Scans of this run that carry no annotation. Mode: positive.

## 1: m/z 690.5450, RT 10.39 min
137.068	100
690.551	80
687.441	61
115.085	47
411.320	45
429.333	41
575.461	30
687.568	28
375.297	25
686.440	20
688.446	18
395.328	17
671.535	17
365.322	16
159.078	15
393.309	15
394.294	14
672.540	14
138.073	14
141.065	13
688.551	13
129.105	12
412.335	12
412.297	11
97.076	10
688.627	10
116.092	10
376.277	10
573.485	10
673.575	9
675.564	8
329.293	8
397.340	8
361.239	8
113.064	8
219.212	7

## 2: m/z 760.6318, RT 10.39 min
425.348	100
439.363	24
426.352	22
760.628	18
101.069	13
184.069	8
175.119	7
408.321	7
158.093	6
758.578	6
427.361	6
440.376	6
413.348	5
757.578	5
461.306	5
366.308	5
757.624	4
407.336	4
454.388	4
115.084	3
347.254	3
234.111	3
589.469	3
224.100	3
133.104	3
137.132	3
284.240	3
727.639	3
113.069	2
446.230	2
206.079	2
167.081	2
317.075	2
480.303	2
179.117	2
183.051	2

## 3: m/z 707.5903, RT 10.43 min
115.085	100
607.389	74
707.592	62
495.262	55
551.327	52
411.318	51
375.296	46
663.441	41
608.397	33
705.434	33
552.328	30
449.201	29
116.072	24
611.498	24
563.505	20
704.557	19
496.266	19
412.297	19
107.087	18
394.301	18
564.506	18
376.284	17
429.325	17
705.549	16
499.308	15
159.077	15
125.070	15
703.574	15
412.339	14
439.196	14
177.058	14
141.067	13
357.284	13
393.302	12
195.181	12
348.321	12

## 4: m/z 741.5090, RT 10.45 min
741.512	100
195.005	9
599.500	9
198.971	8
739.460	7
135.118	5
120.966	5
724.553	5
146.099	5
317.294	4
739.580	4
577.533	4
604.546	4
262.152	4
475.364	4
138.139	4
212.150	4
697.442	4
236.133	4
299.253	4
202.017	4
241.077	4
196.096	4
234.112	4
164.010	3
185.100	3
212.063	3
265.253	3
125.140	3
413.355	3
739.528	3
198.947	3
111.118	3
578.504	3
739.624	3
419.133	3

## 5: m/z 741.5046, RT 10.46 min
741.503	100
195.002	14
739.567	7
164.006	6
233.228	6
164.023	5
600.509	5
109.102	5
442.251	5
739.499	5
697.488	5
437.279	5
194.079	4
198.980	4
674.772	4
223.209	4
194.106	4
326.261	4
652.141	4
708.555	4
596.382	3
615.492	3
135.114	3
116.068	3
601.470	3
369.298	3
161.119	3
123.106	3
739.402	3
287.274	3
683.458	3
344.202	3
410.230	3
561.828	3
313.199	3
237.116	3

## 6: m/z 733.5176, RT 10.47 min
733.516	100
425.349	9
242.056	7
413.349	6
731.563	4
426.350	4
731.594	4
257.081	4
158.089	4
243.063	3
256.069	3
730.561	3
205.043	2
534.260	2
114.052	2
175.116	2
731.458	2
705.526	2
168.105	2
408.321	2
175.148	2
163.119	2
467.202	2
693.572	2
353.305	2
364.284	2
671.523	2
730.804	2
428.374	2
706.523	2
309.114	2
596.409	2
255.091	2
204.046	1
287.134	1
339.285	1

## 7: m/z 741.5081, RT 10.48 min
741.502	100
198.971	15
739.452	13
603.547	11
164.007	11
195.010	9
391.274	9
599.498	9
600.519	8
259.238	6
151.145	6
177.163	5
194.076	5
242.166	5
739.557	5
739.179	5
107.089	5
123.117	5
299.256	4
180.096	4
577.522	4
675.367	4
392.274	4
455.254	4
563.495	4
642.240	4
379.309	4
488.408	4
167.988	4
217.053	4
322.163	4
109.101	4
159.107	4
222.046	4
120.971	3
383.305	3

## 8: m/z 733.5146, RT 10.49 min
733.516	100
425.352	14
411.331	10
256.073	9
413.345	8
242.061	7
426.362	6
729.585	5
731.495	5
730.586	4
590.543	4
731.584	4
731.450	4
257.077	4
425.308	3
248.171	3
111.119	3
142.928	3
287.239	3
293.122	2
179.090	2
515.458	2
121.102	2
190.975	2
206.199	2
393.249	2
435.174	2
353.189	2
375.213	2
589.525	2
455.224	2
729.543	2
509.452	2
620.360	2
209.187	2
439.270	2

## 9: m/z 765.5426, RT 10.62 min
765.542	100
762.591	32
763.617	23
425.343	21
426.346	20
763.512	17
733.523	11
763.565	11
650.440	10
439.378	9
625.518	9
164.004	8
440.370	8
397.308	8
392.272	8
198.973	8
762.495	7
597.516	7
723.510	7
441.226	7
724.498	7
603.537	7
723.472	7
735.544	6
651.483	6
158.090	6
426.223	6
707.515	6
379.288	6
691.498	6
408.321	6
428.361	6
297.273	5
135.119	5
456.353	5
326.139	5

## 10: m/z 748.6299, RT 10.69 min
413.346	100
439.366	38
748.637	33
414.353	23
425.350	18
440.360	15
411.331	13
745.539	9
396.322	7
427.356	6
426.346	5
412.328	5
682.505	5
746.539	5
164.011	4
439.318	4
113.070	4
408.316	4
415.355	4
411.248	3
377.340	3
398.290	3
669.457	3
158.061	3
193.080	3
746.686	3
711.542	3
703.541	3
317.210	3
720.603	3
198.016	3
355.295	3
425.257	3
131.102	3
158.089	3
175.116	3

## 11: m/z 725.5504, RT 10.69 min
197.082	100
413.347	99
414.356	80
121.095	74
237.114	55
147.118	49
235.152	41
235.088	39
376.280	33
95.071	30
158.049	30
686.439	29
564.483	27
331.201	27
397.308	27
585.492	27
245.101	26
396.329	25
563.504	25
119.093	25
685.419	25
450.222	24
441.232	24
375.308	23
223.114	23
415.346	22
586.522	22
335.183	21
423.248	21
191.172	21
238.118	21
279.135	21
350.220	21
709.620	21
241.198	20
207.101	20

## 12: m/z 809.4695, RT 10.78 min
809.476	100
807.630	9
781.538	8
806.631	8
453.212	7
137.074	7
805.612	6
739.459	6
151.074	6
554.293	6
149.111	5
705.558	5
723.397	5
299.085	5
806.687	5
748.481	5
228.178	4
274.048	4
749.680	4
144.952	4
740.507	4
664.732	4
806.503	4
807.537	4
497.233	4
740.444	4
765.547	4
807.158	4
400.287	4
592.288	4
195.103	3
697.560	3
740.557	3
711.540	3
669.600	3
499.318	3

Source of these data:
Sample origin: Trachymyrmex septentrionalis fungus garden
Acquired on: maXis
Preparation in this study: Fungus gardens extracted with dichloromethane:methanol 2:1; UltiMate 3000 UPLC, Kinetex C18 1.7 um 50x2.1 mm column, maXis Q-TOF, ESI positive.
Extract: dichloromethane-methanol 2:1
Method: reverse phase C18, ESI positive, maXis Q-TOF
Material: fungus garden
Latitude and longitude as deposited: 34.92 N, 79.35 W
Dataset: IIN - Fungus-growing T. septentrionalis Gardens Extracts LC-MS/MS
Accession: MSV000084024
